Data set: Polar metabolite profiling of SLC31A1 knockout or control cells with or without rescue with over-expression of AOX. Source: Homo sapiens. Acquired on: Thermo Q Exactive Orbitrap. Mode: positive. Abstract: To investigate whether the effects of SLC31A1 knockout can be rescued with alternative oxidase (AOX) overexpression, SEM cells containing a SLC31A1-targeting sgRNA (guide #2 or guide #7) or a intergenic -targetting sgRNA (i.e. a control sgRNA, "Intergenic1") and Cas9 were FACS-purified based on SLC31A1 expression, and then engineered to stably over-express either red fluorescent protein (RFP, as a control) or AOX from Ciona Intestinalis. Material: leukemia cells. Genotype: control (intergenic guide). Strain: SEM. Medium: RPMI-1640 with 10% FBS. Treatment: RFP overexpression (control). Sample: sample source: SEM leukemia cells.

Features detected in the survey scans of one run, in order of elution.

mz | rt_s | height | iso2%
468.004 | 650 | 1.1e5 | -
97.027 | 650 | 9.5e4 | -
391.043 | 650 | 6.4e4 | -
830.990 | 650 | 6.3e4 | -
442.964 | 650 | 6.2e4 | -
346.056 | 650 | 3.5e4 | -
240.142 | 650 | 3.2e4 | -
168.123 | 650 | 3.0e4 | -
292.982 | 650 | 2.9e4 | -
809.006 | 651 | 1.2e5 | -
463.107 | 651 | 1.2e5 | -
448.972 | 651 | 9.3e4 | -
634.997 | 651 | 7.0e4 | -
399.103 | 651 | 7.0e4 | -
218.046 | 651 | 4.2e4 | -
127.039 | 651 | 4.2e4 | -
826.034 | 651 | 4.1e4 | -
400.107 | 651 | 3.5e4 | -
533.113 | 651 | 2.6e4 | -
463.071 | 653 | 3.0e5 | -
381.081 | 653 | 2.3e5 | -
480.098 | 653 | 1.0e5 | -
404.059 | 653 | 6.9e4 | -
464.975 | 653 | 4.9e4 | -
179.064 | 653 | 3.4e4 | -
95.060 | 653 | 2.7e4 | -
485.053 | 654 | 1.1e5 | -
280.066 | 654 | 6.5e4 | -
292.066 | 654 | 6.2e4 | -
434.091 | 654 | 4.3e4 | -
176.092 | 654 | 4.2e4 | -
152.057 | 656 | 1.7e5 | -
386.047 | 656 | 1.0e5 | -
310.076 | 656 | 5.7e4 | -
88.039 | 656 | 3.5e4 | -
446.021 | 656 | 3.0e4 | -
126.055 | 656 | 2.6e4 | -
199.033 | 657 | 1.9e5 | -
303.047 | 657 | 1.1e5 | -
159.040 | 657 | 9.4e4 | -
321.081 | 657 | 4.4e4 | -
599.143 | 657 | 2.5e4 | -
370.096 | 659 | 1.1e5 | -
491.043 | 659 | 5.3e4 | -
394.095 | 659 | 4.6e4 | -
464.138 | 659 | 3.4e4 | -
468.999 | 659 | 2.8e4 | -
554.132 | 659 | 2.6e4 | -
319.112 | 660 | 6.9e4 | -
482.996 | 660 | 4.4e4 | -
475.068 | 662 | 2.7e5 | -
524.124 | 662 | 2.2e5 | -
181.008 | 662 | 2.1e5 | -
333.042 | 662 | 1.7e5 | -
381.102 | 662 | 8.6e4 | -
84.064 | 662 | 3.9e4 | -
425.083 | 662 | 3.7e4 | -
453.086 | 662 | 3.5e4 | -
110.060 | 662 | 3.4e4 | -
128.071 | 662 | 3.4e4 | -
160.133 | 662 | 3.3e4 | -
115.050 | 662 | 3.0e4 | -
429.101 | 662 | 2.9e4 | -
98.096 | 662 | 2.8e4 | -
435.075 | 664 | 1.3e5 | -
375.113 | 664 | 8.5e4 | -
412.106 | 664 | 7.6e4 | -
463.088 | 664 | 5.0e4 | -
386.091 | 664 | 3.7e4 | -
387.053 | 664 | 3.6e4 | -
153.018 | 664 | 3.4e4 | -
175.181 | 664 | 3.3e4 | -
408.005 | 664 | 2.7e4 | -
592.171 | 664 | 2.4e4 | -
193.134 | 664 | 2.3e4 | -
243.050 | 665 | 2.9e5 | -
381.042 | 665 | 2.6e5 | -
388.144 | 665 | 1.6e5 | -
375.052 | 665 | 9.0e4 | -
452.102 | 665 | 8.4e4 | -
503.102 | 665 | 7.7e4 | -
330.081 | 665 | 7.2e4 | -
498.145 | 665 | 6.9e4 | -
299.037 | 665 | 6.8e4 | -
744.079 | 665 | 4.9e4 | -
268.967 | 665 | 3.9e4 | -
372.091 | 665 | 3.4e4 | -
290.269 | 665 | 3.3e4 | -
576.119 | 665 | 3.2e4 | -
445.977 | 665 | 3.1e4 | -
414.950 | 665 | 2.8e4 | -
350.155 | 667 | 1.7e5 | -
403.084 | 667 | 1.1e5 | -
343.052 | 667 | 8.4e4 | -
287.087 | 667 | 5.1e4 | -
363.150 | 667 | 4.4e4 | -
538.141 | 667 | 4.3e4 | -
196.982 | 667 | 3.8e4 | -
212.212 | 667 | 3.1e4 | -
462.145 | 667 | 3.0e4 | -
114.055 | 667 | 2.4e4 | -
379.086 | 668 | 7.9e4 | -
112.050 | 668 | 6.7e4 | -
265.055 | 668 | 6.5e4 | -
457.058 | 668 | 4.0e4 | -
158.045 | 668 | 3.5e4 | -
404.080 | 668 | 3.3e4 | -
136.039 | 668 | 2.8e4 | -
417.064 | 670 | 6.4e4 | -
465.085 | 670 | 4.2e4 | -
131.034 | 670 | 2.7e4 | -
142.086 | 670 | 2.5e4 | -
288.071 | 671 | 8.0e4 | -
473.132 | 671 | 6.0e4 | -
445.110 | 671 | 4.5e4 | -
532.131 | 671 | 4.1e4 | -
463.991 | 671 | 3.4e4 | -
561.104 | 671 | 3.2e4 | -
263.087 | 671 | 3.2e4 | -
73.065 | 671 | 2.9e4 | -
247.093 | 671 | 2.7e4 | -
447.988 | 671 | 2.6e4 | -
426.006 | 673 | 2.7e5 | -
112.051 | 673 | 1.1e5 | -
330.028 | 673 | 8.7e4 | -
418.097 | 673 | 6.4e4 | -
467.020 | 673 | 4.3e4 | -
560.123 | 673 | 3.9e4 | -
542.116 | 673 | 3.8e4 | -
354.083 | 674 | 2.6e5 | -
427.098 | 674 | 8.2e4 | -
505.119 | 674 | 3.5e4 | -
384.075 | 674 | 2.8e4 | -
514.120 | 674 | 2.6e4 | -
353.086 | 676 | 7.3e4 | -
706.507 | 676 | 3.9e4 | -
525.089 | 676 | 3.5e4 | -
126.055 | 676 | 3.5e4 | -
489.127 | 676 | 3.0e4 | -
461.091 | 676 | 2.9e4 | -
516.119 | 676 | 2.8e4 | -
467.101 | 676 | 2.7e4 | -
234.077 | 676 | 2.5e4 | -
359.038 | 677 | 7.5e4 | -
392.062 | 677 | 3.9e4 | -
445.058 | 677 | 2.4e4 | -
303.032 | 679 | 7.0e4 | -
175.144 | 679 | 5.3e4 | -
746.095 | 680 | 1.5e5 | -
291.032 | 680 | 8.1e4 | -
444.077 | 680 | 6.5e4 | -
329.047 | 680 | 5.5e4 | -
425.092 | 680 | 4.3e4 | -
450.065 | 680 | 3.9e4 | -
323.060 | 680 | 3.7e4 | -
432.054 | 680 | 3.7e4 | -
395.080 | 680 | 3.2e4 | -
189.040 | 680 | 2.9e4 | -
477.084 | 682 | 3.0e5 | -
364.097 | 682 | 2.1e5 | -
507.097 | 682 | 1.8e5 | -
645.127 | 682 | 9.6e4 | -
529.081 | 682 | 8.3e4 | -
618.069 | 682 | 7.4e4 | -
521.113 | 682 | 7.4e4 | -
484.275 | 682 | 6.3e4 | -
493.059 | 682 | 4.9e4 | -
316.065 | 682 | 4.3e4 | -
512.124 | 682 | 3.8e4 | -
352.123 | 682 | 3.7e4 | -
356.118 | 682 | 3.2e4 | -
618.145 | 682 | 3.2e4 | -
393.065 | 682 | 3.1e4 | -
397.097 | 682 | 3.1e4 | -
823.591 | 682 | 3.0e4 | -
451.049 | 682 | 2.8e4 | -
184.108 | 682 | 2.8e4 | -
540.156 | 682 | 2.5e4 | -
242.642 | 683 | 2.6e5 | -
328.087 | 683 | 1.5e5 | -
247.045 | 683 | 1.5e5 | -
445.096 | 683 | 8.8e4 | -
706.363 | 683 | 6.5e4 | -
460.129 | 683 | 6.4e4 | -
247.056 | 683 | 6.2e4 | -
374.091 | 683 | 5.8e4 | -
171.029 | 683 | 5.7e4 | -
446.094 | 683 | 4.9e4 | -
383.059 | 683 | 3.6e4 | -
286.076 | 683 | 3.1e4 | -
217.034 | 683 | 2.5e4 | -
443.050 | 685 | 2.6e5 | -
358.097 | 685 | 2.0e5 | -
319.076 | 685 | 1.0e5 | -
706.221 | 685 | 8.8e4 | -
617.943 | 685 | 8.5e4 | -
438.095 | 685 | 8.3e4 | -
323.045 | 685 | 8.2e4 | -
460.077 | 685 | 7.0e4 | -
618.194 | 685 | 6.8e4 | -
225.072 | 685 | 6.0e4 | -
422.091 | 685 | 5.2e4 | -
500.161 | 685 | 4.7e4 | -
386.128 | 685 | 3.9e4 | -
229.034 | 685 | 3.9e4 | -
233.027 | 685 | 3.5e4 | -
706.650 | 685 | 3.4e4 | -
721.502 | 685 | 2.9e4 | -
382.096 | 685 | 2.9e4 | -
103.058 | 685 | 2.9e4 | -
433.058 | 685 | 2.6e4 | -
195.025 | 687 | 3.2e5 | -
486.125 | 687 | 7.1e4 | -
156.991 | 687 | 6.4e4 | -
238.038 | 687 | 5.9e4 | -
200.041 | 687 | 5.5e4 | -
354.101 | 687 | 5.4e4 | -
82.014 | 687 | 4.9e4 | -
207.061 | 687 | 4.3e4 | -
270.002 | 687 | 3.9e4 | -
988.310 | 687 | 3.9e4 | -
310.112 | 687 | 3.3e4 | -
141.051 | 687 | 3.0e4 | -
216.050 | 687 | 2.7e4 | -
481.008 | 687 | 2.6e4 | -
236.052 | 688 | 2.2e5 | -
307.076 | 688 | 1.9e5 | -
363.052 | 688 | 1.6e5 | -
465.032 | 688 | 1.3e5 | -
211.019 | 688 | 1.1e5 | -
165.051 | 688 | 1.0e5 | -
213.035 | 688 | 7.4e4 | -
315.067 | 688 | 7.2e4 | -
617.818 | 688 | 6.5e4 | -
193.008 | 688 | 6.3e4 | -
197.023 | 688 | 5.1e4 | -
207.109 | 688 | 4.3e4 | -
228.975 | 688 | 3.8e4 | -
194.030 | 688 | 3.6e4 | -
137.071 | 688 | 3.4e4 | -
379.026 | 688 | 3.2e4 | -
196.025 | 688 | 3.2e4 | -
607.111 | 688 | 2.6e4 | -
270.983 | 688 | 2.5e4 | -
375.000 | 688 | 2.5e4 | -
366.065 | 690 | 1.9e5 | -
180.087 | 690 | 1.6e5 | -
174.998 | 690 | 1.4e5 | -
705.934 | 690 | 8.4e4 | -
254.062 | 690 | 6.5e4 | -
274.041 | 690 | 4.8e4 | -
286.055 | 690 | 3.6e4 | -
198.017 | 690 | 3.5e4 | -
238.049 | 690 | 3.1e4 | -
98.096 | 690 | 2.9e4 | -
379.047 | 690 | 2.9e4 | -
349.016 | 690 | 2.7e4 | -
359.058 | 691 | 1.3e5 | -
427.086 | 691 | 1.3e5 | -
255.009 | 691 | 8.9e4 | -
409.076 | 691 | 5.8e4 | -
405.063 | 691 | 5.4e4 | -
592.170 | 691 | 3.1e4 | -
203.150 | 693 | 2.1e5 | -
322.076 | 693 | 1.8e5 | -
572.143 | 693 | 4.1e4 | -
500.124 | 693 | 3.1e4 | -
410.072 | 694 | 1.9e5 | -
376.086 | 694 | 1.5e5 | -
433.038 | 694 | 8.1e4 | -
706.077 | 694 | 7.4e4 | -
590.087 | 694 | 6.7e4 | -
117.113 | 694 | 6.3e4 | -
602.155 | 694 | 5.2e4 | -
404.117 | 694 | 5.1e4 | -
705.791 | 694 | 3.8e4 | -
259.092 | 694 | 3.6e4 | -
368.080 | 694 | 2.9e4 | -
423.076 | 694 | 2.6e4 | -
256.175 | 694 | 2.3e4 | -
613.154 | 696 | 1.8e5 | -
495.095 | 696 | 1.3e5 | -
490.140 | 696 | 1.0e5 | -
349.075 | 696 | 7.6e4 | -
823.759 | 696 | 2.8e4 | -
193.134 | 696 | 2.5e4 | -
449.089 | 697 | 1.4e5 | -
454.096 | 697 | 1.0e5 | -
343.064 | 697 | 7.2e4 | -
510.144 | 697 | 3.7e4 | -
616.158 | 697 | 3.5e4 | -
636.158 | 697 | 2.6e4 | -
641.145 | 699 | 3.9e4 | -
333.021 | 699 | 3.2e4 | -
181.009 | 699 | 2.9e4 | -
153.066 | 699 | 2.7e4 | -
159.149 | 699 | 2.1e4 | -
263.087 | 700 | 2.3e5 | -
340.122 | 700 | 1.3e5 | -
164.103 | 700 | 9.8e4 | -
245.077 | 700 | 8.1e4 | -
134.966 | 700 | 3.3e4 | -
186.076 | 700 | 3.0e4 | -
204.087 | 700 | 2.7e4 | -
635.103 | 700 | 2.6e4 | -
156.102 | 700 | 2.1e4 | -
249.071 | 702 | 1.4e5 | -
277.055 | 702 | 9.2e4 | -
142.939 | 702 | 7.8e4 | -
491.063 | 702 | 5.2e4 | -
630.147 | 702 | 4.8e4 | -
97.027 | 702 | 3.5e4 | -
830.421 | 702 | 3.4e4 | -
183.965 | 702 | 3.1e4 | -
211.169 | 702 | 2.7e4 | -
411.112 | 703 | 2.6e5 | -
312.092 | 703 | 2.5e5 | -
486.108 | 703 | 1.5e5 | -
183.029 | 703 | 1.1e5 | -
215.081 | 703 | 3.8e4 | -
475.107 | 703 | 3.7e4 | -
337.087 | 703 | 3.0e4 | -
542.116 | 703 | 2.9e4 | -
279.093 | 703 | 2.1e4 | -
384.076 | 705 | 3.1e5 | -
547.972 | 705 | 1.2e5 | -
507.025 | 705 | 5.8e4 | -
302.050 | 705 | 4.9e4 | -
280.066 | 705 | 4.0e4 | -
716.977 | 705 | 2.7e4 | -
200.165 | 705 | 2.4e4 | -
389.031 | 706 | 1.2e5 | -
532.131 | 706 | 7.7e4 | -
506.958 | 706 | 6.6e4 | -
97.028 | 706 | 4.9e4 | -
370.077 | 706 | 4.4e4 | -
523.972 | 706 | 4.4e4 | -
988.108 | 706 | 3.8e4 | -
539.125 | 706 | 3.2e4 | -
538.141 | 706 | 2.4e4 | -
73.065 | 706 | 2.2e4 | -
466.012 | 708 | 3.0e5 | -
484.975 | 708 | 3.0e5 | -
502.002 | 708 | 2.6e5 | 10
409.096 | 708 | 2.4e5 | -
506.942 | 708 | 7.9e4 | -
514.120 | 708 | 4.1e4 | -
412.116 | 708 | 3.2e4 | -
397.097 | 708 | 2.9e4 | -
356.081 | 709 | 2.8e5 | -
152.056 | 709 | 2.5e5 | -
370.096 | 709 | 1.2e5 | -
320.060 | 709 | 7.2e4 | -
830.504 | 709 | 5.3e4 | -
310.008 | 709 | 4.8e4 | -
522.009 | 709 | 4.3e4 | -
175.181 | 709 | 3.6e4 | -
906.095 | 709 | 3.0e4 | -
421.096 | 709 | 3.0e4 | -
621.690 | 709 | 2.6e4 | -
443.080 | 709 | 2.3e4 | -
516.119 | 711 | 7.2e4 | -
636.158 | 711 | 3.1e4 | -
243.965 | 713 | 1.0e5 | -
215.016 | 713 | 7.7e4 | -
993.301 | 713 | 7.4e4 | -
236.998 | 713 | 4.4e4 | -
206.055 | 713 | 4.2e4 | -
515.101 | 713 | 4.1e4 | -
487.994 | 713 | 3.6e4 | -
264.071 | 713 | 2.9e4 | -
274.040 | 713 | 2.6e4 | -
710.072 | 714 | 2.5e5 | -
710.215 | 714 | 2.3e5 | -
709.786 | 714 | 1.8e5 | -
828.420 | 714 | 1.4e5 | -
297.056 | 714 | 1.4e5 | -
827.918 | 714 | 1.1e5 | -
157.170 | 714 | 9.5e4 | -
993.902 | 714 | 8.7e4 | -
994.103 | 714 | 7.4e4 | -
352.086 | 714 | 7.1e4 | -
194.085 | 714 | 5.4e4 | -
256.030 | 714 | 5.3e4 | -
398.090 | 714 | 3.4e4 | -
212.165 | 714 | 2.9e4 | -
243.026 | 714 | 2.8e4 | -
133.061 | 714 | 2.7e4 | -
481.081 | 714 | 2.3e4 | -
317.048 | 716 | 2.5e5 | -
828.085 | 716 | 1.9e5 | -
337.076 | 716 | 7.1e4 | -
585.127 | 716 | 6.8e4 | -
363.066 | 716 | 6.1e4 | -
827.751 | 716 | 5.3e4 | -
455.023 | 716 | 5.2e4 | -
823.758 | 716 | 4.0e4 | -
993.100 | 716 | 4.0e4 | -
246.061 | 716 | 3.9e4 | -
152.092 | 716 | 3.6e4 | -
